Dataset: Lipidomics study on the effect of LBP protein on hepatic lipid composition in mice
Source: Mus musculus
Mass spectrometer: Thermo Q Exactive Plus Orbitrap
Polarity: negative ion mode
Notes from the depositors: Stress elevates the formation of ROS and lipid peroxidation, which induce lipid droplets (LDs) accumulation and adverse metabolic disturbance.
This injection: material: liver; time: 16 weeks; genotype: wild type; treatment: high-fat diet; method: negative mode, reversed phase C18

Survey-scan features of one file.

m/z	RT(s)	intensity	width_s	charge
698.232	138	1.4e5	11	-
697.283	138	1.3e5	9	-
865.247	138	9.2e4	9	-
725.262	138	8.8e4	9	-
329.231	138	7.0e4	68	-
578.218	138	6.2e4	11	-
630.239	138	5.2e4	15	-
646.204	138	4.7e4	7	-
223.132	138	4.1e4	38	-
797.261	139	2.3e5	11	1
608.249	139	1.7e5	12	-
676.237	139	1.2e5	22	-
390.266	139	1.1e5	8	-
751.262	139	8.9e4	11	-
744.223	139	7.2e4	11	-
360.972	139	6.7e4	45	-
669.281	139	6.0e4	7	-
933.234	139	4.8e4	12	-
363.874	139	3.9e4	47	-
657.275	140	1.0e5	12	-
698.421	140	1.0e5	13	-
871.264	140	9.5e4	11	-
236.013	140	8.5e4	78	-
323.976	140	7.3e4	24	-
698.356	140	5.8e4	12	-
590.304	140	5.7e4	11	-
257.101	140	5.7e4	22	-
283.067	140	4.8e4	15	-
720.266	140	4.4e4	10	-
271.117	142	6.0e4	49	-
468.832	142	4.5e4	7	-
302.099	143	5.5e4	31	-
238.917	143	4.9e4	27	-
306.966	143	4.7e4	18	-
684.404	143	4.3e4	9	-
504.307	143	4.1e4	16	-
732.403	144	5.7e4	14	-
558.916	144	4.7e4	33	-
292.985	146	9.2e4	55	-
511.301	147	1.8e5	11	1
655.418	147	5.9e4	9	-
484.912	147	5.0e4	66	-
508.301	147	4.5e4	8	-
219.984	147	4.1e4	9	-
680.410	148	5.2e4	14	-
334.895	148	3.8e4	29	-
436.280	150	9.8e4	11	1
428.959	150	4.4e4	52	-
215.067	150	3.9e4	9	-
214.998	151	1.0e5	41	-
552.364	152	8.3e4	11	-
603.351	152	4.1e4	10	-
339.215	152	3.8e4	9	-
312.252	154	4.7e4	12	-
490.929	155	7.7e4	77	-
215.024	155	5.3e4	23	-
466.291	156	1.5e5	12	1
586.817	156	4.4e4	25	-
392.909	156	4.2e4	20	-
321.950	158	4.4e4	34	-
422.942	159	1.1e5	52	-
343.005	159	4.0e4	27	-
214.949	159	3.9e4	17	-
762.413	160	8.5e4	16	1
462.816	160	4.4e4	20	-
404.879	160	3.8e4	38	-
613.332	162	7.8e4	12	-
338.268	162	3.9e4	10	-
720.442	167	7.5e4	25	-
622.369	167	5.5e4	11	-
636.384	169	1.3e5	12	1
520.848	169	4.6e4	16	-
319.887	169	3.8e4	31	-
326.268	170	5.1e4	11	-
634.821	170	4.0e4	27	-
410.862	171	5.0e4	42	-
908.293	173	7.2e4	11	-
830.278	173	4.2e4	8	-
304.000	173	4.2e4	49	-
277.971	173	4.1e4	46	-
225.148	173	3.9e4	42	-
279.231	173	3.8e4	15	-
713.281	174	8.8e4	9	-
748.359	174	7.9e4	8	-
226.916	174	6.5e4	12	-
970.264	174	6.4e4	12	-
668.283	174	6.4e4	8	-
336.856	174	3.9e4	13	-
558.330	176	2.7e5	11	1
834.290	176	2.5e5	11	1
210.948	176	2.3e5	90	-
626.317	176	2.0e5	11	1
714.288	176	1.8e5	12	1
902.276	176	1.6e5	8	1
612.385	176	1.5e5	11	1
694.304	176	1.1e5	11	1
585.349	176	9.6e4	9	-
918.248	176	9.1e4	8	-
788.293	176	9.0e4	11	-
301.540	176	8.5e4	28	-
680.372	176	7.9e4	9	-
346.015	176	6.1e4	24	-
856.279	176	6.0e4	5	-
271.005	176	5.6e4	35	-
215.986	176	5.3e4	24	-
647.368	176	5.2e4	11	-
439.885	176	4.0e4	35	-
846.260	176	3.8e4	9	-
620.320	177	2.4e5	12	1
652.320	177	1.7e5	9	1
688.310	177	1.3e5	9	1
840.307	177	1.3e5	12	1
710.288	177	1.2e5	12	-
850.261	177	1.1e5	12	-
720.306	177	1.1e5	15	-
1091.719	177	1.0e5	9	1
736.270	177	1.0e5	9	-
778.274	177	9.5e4	11	-
782.274	177	9.5e4	13	-
781.269	177	8.3e4	11	-
804.257	177	8.2e4	9	-
1159.705	177	7.6e4	8	-
682.339	177	7.5e4	11	-
650.265	177	6.0e4	15	-
762.291	177	5.1e4	9	-
594.338	177	5.0e4	8	-
518.829	177	4.6e4	37	-
294.883	177	4.6e4	42	-
306.935	178	2.0e5	142	-
568.411	178	9.9e4	9	-
866.229	178	5.7e4	11	-
227.163	178	4.1e4	16	-
273.132	178	4.1e4	17	-
594.374	180	1.6e5	13	1
652.379	180	7.0e4	16	-
450.842	180	4.6e4	149	-
328.879	180	3.8e4	39	-
666.395	181	1.7e5	15	1
204.955	181	1.2e5	307	-
228.958	181	1.1e5	53	-
327.231	181	7.5e4	12	-
349.872	181	6.4e4	12	-
207.974	181	4.3e4	8	-
429.874	182	4.2e4	34	-
459.323	182	3.9e4	18	-
882.211	184	7.4e4	11	-
1003.669	184	5.8e4	5	-
678.251	185	2.8e5	12	1
746.238	185	1.8e5	11	1
752.255	185	1.3e5	12	1
538.265	185	1.2e5	10	-
578.274	185	1.2e5	11	-
814.224	185	1.1e5	12	1
606.252	185	9.1e4	12	-
622.236	185	6.0e4	11	-
594.287	185	5.2e4	12	-
596.275	185	4.9e4	8	-
565.284	185	4.9e4	7	-
247.808	186	1.6e5	30	-
600.256	186	1.5e5	11	-
648.218	186	1.1e5	12	1
580.231	186	1.1e5	12	-
493.239	186	1.0e5	30	-
564.268	186	1.0e5	11	-
632.254	186	8.8e4	11	-
716.205	186	8.8e4	16	-
961.621	186	8.5e4	8	1
820.240	186	6.9e4	9	-
592.320	186	6.9e4	12	-
690.223	186	6.8e4	11	-
694.221	186	6.7e4	7	-
700.239	186	5.9e4	13	-
983.603	186	5.5e4	7	-
309.169	186	4.6e4	65	-
262.136	186	3.9e4	45	-
626.236	188	5.7e4	9	-
625.228	188	5.6e4	7	-
539.135	188	5.1e4	11	-
662.274	188	4.8e4	8	-
215.163	188	4.5e4	118	-
467.240	188	4.5e4	42	-
253.179	188	4.0e4	20	-
232.930	188	3.9e4	37	-
330.919	189	6.3e4	32	-
762.208	189	5.4e4	9	-
660.306	189	4.8e4	7	-
578.343	190	8.8e4	16	-
506.322	192	1.3e5	11	-
324.922	192	5.0e4	54	-
608.316	192	4.8e4	19	-
272.897	192	4.6e4	61	-
454.879	192	4.2e4	18	-
523.086	193	3.8e4	39	-
627.348	194	9.0e4	12	-
207.974	194	4.4e4	31	-
686.835	198	4.0e4	14	-
303.231	200	9.7e4	11	-
692.447	203	1.4e5	11	1
497.861	203	4.2e4	64	-
726.452	203	4.1e4	12	-
513.340	203	3.8e4	46	-
514.831	204	4.3e4	37	-
248.898	205	1.9e5	297	-
428.959	205	4.1e4	12	-
546.836	205	4.1e4	56	-
586.816	207	6.3e4	142	-
388.871	208	2.2e5	203	-
361.887	208	5.7e4	60	-
608.806	208	5.0e4	65	-
215.024	208	4.6e4	42	-
558.916	211	5.6e4	52	-
297.984	212	4.5e4	60	-
455.247	212	4.4e4	18	-
582.375	213	9.1e4	14	1
311.932	215	4.1e4	129	-
258.914	216	1.6e5	386	-
464.311	216	8.8e4	11	-
336.856	216	7.3e4	7	-
598.790	216	4.6e4	34	-
472.333	216	4.0e4	82	-
604.807	216	3.9e4	14	-
472.831	218	9.9e4	7	-
313.273	219	5.2e4	11	-
268.751	219	3.9e4	10	-
297.168	220	3.8e4	53	-
264.871	222	4.7e4	87	-
466.327	223	5.8e4	12	-
530.802	223	4.1e4	142	-
494.322	224	7.0e4	11	-
462.815	226	5.0e4	25	-
790.444	228	4.2e4	8	-
214.952	228	4.1e4	27	-
214.992	230	4.2e4	48	-
722.458	231	2.0e5	16	1
414.887	231	6.8e4	115	-
309.169	231	4.2e4	15	-
656.819	234	4.2e4	54	-
259.117	234	3.9e4	38	-
524.845	235	1.9e5	292	-
394.828	237	3.9e4	82	-
372.899	239	2.3e5	231	-
400.845	242	6.7e4	158	-
378.855	242	4.8e4	174	-
518.828	243	6.2e4	34	-
301.542	243	4.8e4	61	-
702.808	243	4.5e4	14	-
232.930	243	4.3e4	9	-
215.067	246	4.4e4	35	-
502.855	249	5.3e4	88	-
434.869	249	5.1e4	167	-
601.276	250	1.7e5	12	1
669.263	250	8.1e4	12	-
310.855	250	6.4e4	130	-
523.259	250	5.7e4	11	-
731.232	250	5.6e4	9	-
598.789	250	5.6e4	76	-
645.364	250	5.4e4	9	-
305.915	250	4.4e4	137	-
327.252	250	4.0e4	106	-
550.279	252	1.8e5	12	1
663.246	252	8.7e4	11	-
595.259	252	7.7e4	11	-
309.169	252	4.0e4	57	-
254.937	253	8.0e4	237	-
654.803	253	5.6e4	46	-
269.138	253	4.1e4	90	-
799.218	253	3.9e4	8	-
384.872	254	1.2e5	249	-
628.804	254	4.0e4	7	-
328.901	254	3.9e4	69	-
456.858	256	2.5e5	238	-
596.390	256	1.7e5	12	1
375.841	256	4.4e4	77	-
664.377	256	4.4e4	5	-
316.885	257	1.3e5	295	-
718.787	257	5.6e4	72	-
608.806	260	4.9e4	37	-
433.869	260	4.5e4	95	-
666.776	261	5.2e4	53	-
722.790	261	4.1e4	24	-
271.153	262	4.1e4	13	-
656.881	262	4.0e4	15	-
288.934	265	1.6e5	303	-
301.546	265	4.3e4	9	-
780.823	265	3.8e4	10	-
706.816	266	5.5e4	45	-
638.830	268	5.7e4	16	-
207.974	268	4.5e4	76	-
644.847	269	1.1e5	91	-
424.908	269	7.9e4	168	-
332.858	269	7.0e4	227	-
215.064	269	4.5e4	53	-
336.856	272	1.0e5	8	-
472.831	272	9.6e4	26	-
540.818	272	8.7e4	29	-
429.874	272	5.4e4	56	-
534.799	272	4.9e4	17	-
411.878	272	3.8e4	32	-
508.337	273	7.8e4	12	-
592.833	275	1.3e5	281	-
505.329	275	4.7e4	48	-
612.830	275	4.1e4	33	-
441.187	276	1.1e5	9	-
249.806	276	8.0e4	56	-
356.919	276	7.6e4	285	-
570.843	276	6.5e4	73	-
582.815	276	5.6e4	16	-
462.815	276	4.4e4	98	-
680.817	276	4.1e4	41	-
384.158	276	3.8e4	8	-
508.873	277	2.3e5	150	-
576.860	277	1.8e5	240	-
618.847	277	7.1e4	29	-
492.895	277	7.0e4	111	-
517.168	277	6.0e4	8	-
446.843	277	6.0e4	111	-
467.186	277	5.6e4	12	-
491.170	277	5.2e4	8	-
297.169	277	4.0e4	40	-
467.317	279	4.6e4	11	-
650.801	281	4.9e4	77	-
253.106	284	4.1e4	31	-
452.860	285	9.6e4	204	-
406.878	285	4.5e4	138	-
566.834	287	9.0e4	221	-
482.873	287	6.9e4	91	-
734.824	287	4.8e4	18	-
255.195	287	4.3e4	62	-
660.820	289	8.5e4	216	-
427.856	289	4.6e4	90	-
294.883	289	4.3e4	107	-
281.210	289	3.9e4	138	-
233.929	294	4.0e4	65	-
215.986	294	3.9e4	47	-
508.353	295	1.5e5	12	1
282.250	295	4.0e4	139	-
708.824	295	3.9e4	23	-
656.819	296	5.1e4	42	-
216.005	298	1.3e5	51	-
526.864	298	5.1e4	11	-
307.854	299	5.8e4	37	-
513.340	299	4.4e4	30	-
262.136	299	4.1e4	8	-
540.327	300	2.5e5	5	-
568.359	300	1.3e5	5	-
225.895	300	1.1e5	5	-
270.749	300	6.9e4	11	-
205.024	300	5.2e4	38	-
599.316	300	4.6e4	12	-
207.929	300	4.2e4	49	-
676.793	302	4.4e4	15	-
582.806	304	4.5e4	12	-
341.267	306	5.8e4	52	-
588.687	306	4.4e4	44	-
370.276	307	6.3e4	16	1
498.846	311	8.3e4	234	-
215.067	313	4.1e4	34	-
945.481	314	8.1e4	15	-
215.024	314	4.2e4	39	-
430.858	315	5.8e4	22	-
269.174	315	4.6e4	74	-
708.824	316	4.3e4	19	-
736.515	318	1.6e5	9	1
328.901	318	4.2e4	19	-
271.005	318	4.1e4	80	-
946.485	319	3.8e4	8	-
341.304	322	1.2e5	9	-
370.884	322	5.6e4	66	-
446.828	322	5.4e4	32	-
269.138	322	4.2e4	19	-
257.210	323	4.5e4	162	-
672.793	323	4.2e4	88	-
231.122	323	4.0e4	32	-
214.950	325	4.9e4	63	-
802.752	325	4.0e4	13	-
452.844	327	4.0e4	125	-
443.828	330	4.6e4	9	-
312.873	333	4.7e4	50	-
299.000	333	3.9e4	84	-
513.376	333	3.8e4	24	-
588.833	334	8.0e4	19	-
215.065	334	5.1e4	40	-
243.060	335	6.0e4	63	-
325.904	337	4.0e4	32	-
294.883	339	3.8e4	23	-
666.775	341	4.7e4	40	-
518.829	341	4.2e4	13	-
314.930	341	4.0e4	34	-
335.059	342	4.1e4	32	-
336.856	345	4.0e4	8	-
332.919	346	6.9e4	59	-
299.184	346	5.0e4	213	-
201.148	346	4.7e4	120	-
594.850	346	4.1e4	9	-
214.951	347	4.8e4	109	-
712.834	350	6.4e4	8	-
604.807	350	5.4e4	62	-
469.018	351	7.3e4	82	-
728.807	351	5.5e4	177	-
653.460	353	4.8e4	9	-
